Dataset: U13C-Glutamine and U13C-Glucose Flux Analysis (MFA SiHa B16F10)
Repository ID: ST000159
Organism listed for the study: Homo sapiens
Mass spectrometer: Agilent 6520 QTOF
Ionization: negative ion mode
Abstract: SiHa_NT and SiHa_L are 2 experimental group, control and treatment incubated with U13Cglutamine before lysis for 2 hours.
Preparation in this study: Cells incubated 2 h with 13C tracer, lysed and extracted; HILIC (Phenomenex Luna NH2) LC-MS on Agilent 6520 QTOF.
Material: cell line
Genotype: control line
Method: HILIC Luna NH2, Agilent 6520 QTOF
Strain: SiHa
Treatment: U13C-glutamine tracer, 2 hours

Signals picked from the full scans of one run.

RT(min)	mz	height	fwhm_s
7.79	292.890	1.3e3	41
7.80	228.160	2.6e3	20
7.80	173.099	1.2e3	7
7.80	773.518	1.1e3	27
7.82	249.018	2.0e3	10
7.82	747.502	1.0e3	23
7.84	798.525	1.3e3	30
7.84	276.053	1.2e3	12
7.84	209.067	1.1e3	53
7.85	232.923	1.1e3	28
7.85	220.062	9.7e2	25
7.87	772.514	2.1e3	23
7.87	148.042	1.1e3	22
7.89	746.503	2.2e3	28
7.89	147.063	1.8e3	20
7.89	349.071	9.8e2	13
7.89	584.166	9.4e2	23
7.90	262.069	2.6e3	57
7.94	328.064	1.4e3	22
7.95	177.038	2.0e3	27
7.95	289.059	1.8e3	55
7.95	763.520	1.5e3	16
7.95	352.090	1.2e3	9
7.97	382.112	1.3e3	43
7.97	744.538	1.3e3	25
7.97	276.058	1.2e3	10
7.97	442.141	1.1e3	17
7.97	285.045	9.3e2	9
7.99	134.059	2.4e3	18
7.99	497.203	1.2e3	18
7.99	286.098	1.1e3	6
7.99	724.526	1.0e3	25
7.99	176.982	9.9e2	9
8.00	392.137	3.1e3	64
8.00	735.500	1.5e3	29
8.02	158.081	2.1e3	40
8.02	772.527	1.2e3	10
8.02	474.059	1.1e3	12
8.02	443.135	1.1e3	10
8.04	166.018	2.5e3	20
8.04	361.138	1.1e3	21
8.04	260.072	9.7e2	8
8.05	343.037	2.5e3	33
8.05	385.089	1.1e3	7
8.05	354.034	9.7e2	5
8.07	276.051	1.1e3	18
8.07	280.023	9.3e2	10
8.09	824.540	2.0e3	30
8.09	883.583	1.5e3	54
8.10	734.496	3.0e3	29
8.10	776.556	2.2e3	112
8.10	187.106	1.4e3	38
8.10	321.105	1.4e3	28
8.10	434.126	1.1e3	10
8.14	800.544	3.0e3	30
8.14	367.244	1.1e3	14
8.14	144.099	9.5e2	19
8.15	214.143	1.2e3	25
8.15	241.117	9.9e2	10
8.17	521.031	1.3e3	20
8.17	274.054	1.1e3	11
8.19	909.601	1.3e3	42
8.19	275.104	1.2e3	48
8.19	417.997	1.2e3	25
8.19	163.999	1.2e3	26
8.19	519.110	1.0e3	21
8.19	144.103	9.5e2	9
8.20	499.049	2.1e3	16
8.20	385.085	1.9e3	27
8.20	543.016	9.4e2	10
8.20	833.604	9.3e2	47
8.22	434.124	1.1e3	13
8.22	153.064	9.8e2	12
8.24	164.067	1.1e3	9
8.24	231.131	1.1e3	14
8.24	847.599	9.8e2	35
8.24	834.554	9.4e2	10
8.25	265.046	2.2e3	23
8.25	140.031	1.2e3	12
8.25	375.151	1.2e3	23
8.25	802.583	1.1e3	46
8.27	417.072	1.7e3	56
8.27	79.957	9.9e2	20
8.29	826.553	1.5e3	43
8.29	840.570	1.4e3	114
8.29	304.058	1.1e3	7
8.30	273.007	1.0e3	6
8.32	164.070	1.4e3	22
8.34	827.561	9.3e2	18
8.35	465.160	1.6e3	7
8.37	331.123	1.2e3	31
8.37	832.600	9.2e2	56
8.39	140.031	1.7e3	18
8.39	286.104	1.2e3	12
8.39	806.592	1.1e3	44
8.39	272.103	1.1e3	12
8.40	260.070	1.0e3	36
8.42	791.555	2.3e3	61
8.42	701.528	2.2e3	71
8.42	330.121	1.5e3	24
8.42	375.151	1.3e3	12
8.44	743.540	1.0e3	23
8.45	353.136	1.2e3	37
8.45	777.565	1.0e3	39
8.47	684.594	1.2e3	58
8.47	217.114	1.0e3	22
8.49	181.965	1.2e3	17
8.49	188.032	1.1e3	12
8.49	339.122	1.1e3	14
8.49	232.079	1.1e3	20
8.49	778.575	1.0e3	21
8.50	323.145	3.2e3	15
8.50	407.178	2.0e3	6
8.52	231.133	1.5e3	38
8.52	307.094	9.7e2	11
8.55	120.043	1.4e3	10
8.55	331.115	1.1e3	9
8.55	326.028	1.0e3	8
8.57	345.093	2.4e3	20
8.57	131.080	1.1e3	11
8.59	146.062	1.5e3	11
8.59	131.076	1.1e3	15
8.59	677.547	9.5e2	50
8.62	388.130	1.1e3	11
8.64	217.029	2.6e3	9
8.64	407.173	1.1e3	15
8.67	292.071	3.2e3	56
8.67	232.073	9.8e2	9
8.67	221.056	9.3e2	11
8.70	294.071	1.1e3	24
8.72	519.110	2.4e3	54
8.72	217.117	1.2e3	35
8.74	574.494	2.1e3	51
8.75	571.495	2.1e3	52
8.75	276.049	1.2e3	26
8.77	327.028	1.9e3	26
8.77	177.041	1.0e3	14
8.77	388.818	9.5e2	24
8.79	637.208	1.8e3	58
8.79	682.583	1.3e3	60
8.82	465.165	1.6e3	6
8.82	804.599	1.6e3	50
8.82	521.109	1.2e3	35
8.84	193.050	1.6e3	16
8.84	176.036	1.5e3	9
8.85	726.542	2.2e3	87
8.87	402.134	9.3e2	13
8.89	845.621	1.1e3	39
8.89	573.493	1.1e3	34
8.90	802.576	9.9e2	14
8.92	635.208	2.8e3	62
8.92	290.066	1.1e3	17
8.92	118.149	9.7e2	61
8.92	779.557	9.7e2	22
8.94	846.552	1.8e3	26
8.94	444.140	1.7e3	12
8.94	369.239	1.7e3	56
8.94	822.562	1.4e3	60
8.94	271.153	9.6e2	16
8.95	304.061	1.6e3	35
8.95	792.553	1.1e3	48
8.97	208.934	2.2e3	27
8.97	146.062	2.2e3	21
8.97	389.118	1.5e3	9
8.97	276.053	1.1e3	6
8.99	778.560	1.8e3	57
8.99	958.964	1.1e3	10
8.99	262.057	9.4e2	28
9.00	417.073	1.6e3	72
9.02	330.919	1.3e3	37
9.02	769.550	1.0e3	64
9.04	248.042	2.1e3	55
9.04	754.548	1.6e3	46
9.04	221.052	1.3e3	41
9.04	330.084	1.2e3	16
9.04	727.544	1.2e3	76
9.04	783.564	1.2e3	47
9.04	730.542	1.1e3	54
9.07	132.011	1.3e3	35
9.07	316.061	1.0e3	12
9.07	847.576	1.0e3	21
9.09	339.033	1.8e3	48
9.10	756.553	1.0e3	49
9.12	423.090	9.3e2	32
9.14	329.093	2.0e3	63
9.14	958.974	1.6e3	43
9.14	278.113	1.5e3	35
9.14	276.047	1.5e3	13
9.15	258.920	2.6e3	52
9.15	341.032	9.4e2	37
9.15	763.532	9.4e2	55
9.17	265.995	1.8e3	53
9.17	809.566	1.4e3	50
9.17	271.153	1.1e3	9
9.17	332.089	1.1e3	7
9.19	782.562	2.3e3	46
9.19	332.095	1.0e3	7
9.19	346.089	9.5e2	8
9.20	795.551	2.3e3	57
9.20	330.083	1.3e3	22
9.22	389.121	1.6e3	15
9.22	636.210	1.4e3	61
9.22	189.032	1.3e3	28
9.24	274.051	2.9e3	63
9.24	208.933	2.3e3	22
9.24	288.066	1.8e3	56
9.24	92.927	1.0e3	43
9.24	290.063	1.0e3	14
9.25	263.051	1.7e3	38
9.25	810.550	1.4e3	28
9.25	218.105	1.1e3	15
9.27	539.138	3.1e3	46
9.27	781.568	2.3e3	50
9.27	327.029	1.8e3	15
9.27	306.071	1.1e3	11
9.29	808.563	2.3e3	47
9.29	846.568	2.1e3	32
9.29	331.100	1.7e3	40
9.29	388.130	1.6e3	43
9.29	210.930	1.1e3	50
9.29	390.126	1.0e3	33
9.29	373.119	1.0e3	36
9.30	347.090	1.9e3	61
9.30	120.040	1.4e3	49
9.32	541.135	1.3e3	21
9.32	810.557	1.3e3	10
9.32	332.091	1.1e3	7
9.34	328.151	1.6e3	19
9.34	806.582	1.3e3	59
9.34	271.149	9.7e2	7
9.35	217.040	2.3e3	14
9.35	804.587	1.4e3	22
9.35	330.136	9.3e2	15
9.37	277.073	2.3e3	5
9.37	768.546	2.0e3	78
9.37	326.035	1.3e3	15
9.37	145.170	1.2e3	43
9.37	271.154	9.9e2	15
9.39	304.083	1.8e3	7
9.39	217.116	1.6e3	19
9.39	828.577	1.0e3	34
9.40	128.037	1.7e3	39
9.40	834.591	9.9e2	20
9.42	115.021	3.2e3	13
9.42	192.998	1.6e3	15
9.44	131.074	1.8e3	11
9.44	269.980	1.8e3	16
9.44	344.088	1.6e3	14
9.44	114.023	1.3e3	11
9.44	308.082	1.1e3	16
9.44	289.063	1.0e3	12
9.45	405.071	2.1e3	20
9.45	130.052	1.7e3	19
9.45	300.038	1.5e3	16
9.47	419.087	1.8e3	17
9.47	292.074	1.6e3	15
9.47	203.020	1.4e3	37
9.47	405.149	1.4e3	11
9.47	201.082	9.9e2	14
9.49	128.035	1.8e3	13
9.49	174.087	1.8e3	44
9.49	298.990	1.5e3	13
9.49	287.989	1.2e3	10
9.50	1010.027	1.4e3	16
9.50	778.572	9.5e2	17
9.52	202.052	2.8e3	13
9.52	224.010	2.7e3	41
9.52	297.145	1.4e3	36
9.54	226.008	1.2e3	29
9.55	381.106	1.5e3	31
9.55	326.032	1.4e3	31
9.55	181.054	1.4e3	9
9.57	89.025	1.3e3	20
9.57	324.042	1.2e3	11
9.59	802.564	2.6e3	52
9.59	130.086	2.0e3	49
9.59	180.062	1.5e3	11
9.59	262.089	1.2e3	6
9.59	322.132	9.8e2	4
9.60	397.080	1.0e3	25
9.62	232.080	2.5e3	15
9.62	407.173	9.6e2	23
9.64	318.130	2.2e3	14
9.64	272.120	1.3e3	8
9.65	339.120	2.6e3	19
9.65	244.128	9.7e2	9
9.67	193.054	1.9e3	17
9.67	362.148	1.6e3	19
9.67	235.181	1.2e3	76
9.67	730.544	1.0e3	15
9.69	345.098	2.7e3	13
9.69	804.606	2.3e3	70
9.69	180.066	2.1e3	39
9.69	803.566	1.3e3	51
9.69	177.042	1.2e3	17
9.69	211.075	1.1e3	33
9.70	832.606	1.3e3	56
9.72	217.034	1.6e3	17
9.74	227.201	1.6e3	116
9.74	190.068	1.5e3	5
9.74	324.048	1.2e3	8
9.75	136.938	1.6e3	12
9.75	188.035	1.6e3	25
9.75	248.045	1.2e3	29
9.75	347.093	1.2e3	15
9.75	293.081	1.1e3	19
9.75	275.105	1.0e3	17
9.77	757.920	1.8e3	28
9.77	329.095	1.2e3	16
9.79	325.033	1.8e3	26
9.79	806.593	1.3e3	76
9.79	805.611	1.2e3	62
9.79	268.049	1.1e3	17
9.79	389.127	1.1e3	14
9.80	116.035	1.1e3	17
9.82	524.297	2.5e3	21
9.82	844.604	1.3e3	104
9.84	758.420	1.4e3	23
9.87	870.623	9.5e2	78
9.89	216.085	2.0e3	12
9.89	161.994	1.1e3	19
9.90	171.138	1.3e3	47
9.90	830.620	9.4e2	46
9.92	452.176	2.7e3	25
9.92	439.170	2.3e3	7
9.92	316.110	2.1e3	31
9.92	304.064	2.1e3	29
9.92	104.035	1.9e3	25
9.92	272.097	1.1e3	12
9.94	216.087	2.0e3	22
9.94	231.060	1.9e3	19
9.94	255.082	1.8e3	20
9.94	558.363	1.4e3	20
9.95	465.171	2.1e3	29
9.95	522.280	1.6e3	22
9.97	276.063	1.9e3	18
9.97	549.175	1.6e3	18
9.97	406.156	1.5e3	44
9.97	225.087	1.1e3	32
9.97	407.161	9.6e2	20
9.99	226.088	2.9e3	19
9.99	345.118	2.4e3	17
9.99	391.171	1.5e3	16
9.99	399.062	1.2e3	19
9.99	144.030	1.0e3	28
10.00	444.203	2.2e3	15
10.02	281.098	2.7e3	22
10.02	446.196	2.2e3	13
10.02	126.017	1.9e3	27
10.02	208.063	1.8e3	11
10.02	219.239	9.5e2	13
10.04	345.123	2.4e3	10
10.04	240.085	1.8e3	21
10.04	179.056	1.4e3	86
10.04	453.178	1.1e3	21
10.04	300.103	9.5e2	8
10.05	392.069	2.9e3	22
10.07	300.107	1.0e3	15
10.09	174.057	9.3e2	17
10.10	147.083	1.4e3	27
10.14	131.046	2.0e3	25
10.17	352.161	2.3e3	15
10.17	818.589	2.2e3	104
10.17	211.076	1.4e3	34
10.17	417.072	1.2e3	11
10.17	813.473	1.2e3	32
10.19	323.083	2.1e3	7
10.19	373.110	1.2e3	8
10.20	287.141	3.2e3	16
10.22	174.957	1.3e3	25
10.24	309.112	1.7e3	19
10.24	812.972	1.3e3	28
10.25	331.263	1.1e3	21
10.27	137.035	1.3e3	43
10.27	326.962	9.8e2	8
10.29	174.961	1.4e3	6
10.30	443.133	1.6e3	44
10.30	134.048	1.3e3	48
10.30	326.037	9.9e2	18
10.32	164.039	1.3e3	28
10.32	307.016	1.0e3	19
10.34	325.029	1.6e3	14
10.34	192.017	1.2e3	13
10.34	365.156	9.5e2	15
10.35	329.094	1.0e3	20
10.35	391.109	9.6e2	8
10.39	331.107	1.6e3	46
10.39	417.075	1.4e3	14
10.39	291.100	9.6e2	19
10.40	147.049	1.6e3	21
10.40	154.174	1.1e3	43
10.42	215.044	2.4e3	21
10.42	171.137	1.3e3	58
10.42	329.091	1.1e3	23
10.44	210.925	1.1e3	13
10.45	842.590	2.0e3	77
10.45	280.134	1.8e3	22
10.45	982.992	1.7e3	7
10.45	768.556	1.0e3	5
10.45	212.022	9.3e2	22
